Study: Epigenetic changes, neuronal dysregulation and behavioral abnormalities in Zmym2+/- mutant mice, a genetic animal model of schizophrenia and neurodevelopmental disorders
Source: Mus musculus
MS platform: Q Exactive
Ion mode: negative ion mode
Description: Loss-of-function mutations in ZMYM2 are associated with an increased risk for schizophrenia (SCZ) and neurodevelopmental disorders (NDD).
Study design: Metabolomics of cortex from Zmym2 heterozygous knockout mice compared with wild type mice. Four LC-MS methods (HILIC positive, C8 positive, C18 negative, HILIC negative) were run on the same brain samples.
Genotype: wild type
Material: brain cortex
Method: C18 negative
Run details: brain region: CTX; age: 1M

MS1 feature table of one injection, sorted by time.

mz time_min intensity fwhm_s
226.967 0.89 4.6e5 6
715.005 0.89 4.2e5 3
230.991 0.89 4.1e5 6
289.041 0.89 3.7e5 2
208.976 0.90 2.3e6 5
152.986 0.90 2.2e6 3
207.014 0.90 2.0e6 7
222.955 0.90 1.7e6 6
356.991 0.90 1.5e6 2
197.979 0.90 8.4e5 7
303.050 0.90 7.3e5 4
330.879 0.90 6.7e5 5
174.053 0.90 6.6e5 4
126.987 0.90 6.4e5 6
333.049 0.90 6.4e5 4
268.961 0.90 6.2e5 6
182.977 0.90 5.4e5 3
379.985 0.90 4.1e5 2
196.971 0.90 4.0e5 3
166.965 0.90 1.2e6 6
371.070 0.90 1.2e6 2
240.966 0.90 1.0e6 7
198.972 0.90 7.5e5 7
106.981 0.90 4.7e5 5
330.044 0.90 4.0e5 2
288.949 0.91 2.5e6 6
198.917 0.91 2.1e6 6
190.965 0.91 9.0e5 6
135.895 0.91 6.3e5 3
174.064 0.91 5.9e5 7
247.858 0.91 3.8e5 5
694.893 0.91 3.3e5 2
136.891 0.91 1.6e6 3
348.970 0.91 1.4e6 9
443.811 0.91 1.4e6 6
309.102 0.91 1.3e6 6
548.978 0.91 1.2e6 6
428.846 0.91 1.2e6 4
560.139 0.91 1.2e6 5
261.038 0.91 6.4e5 8
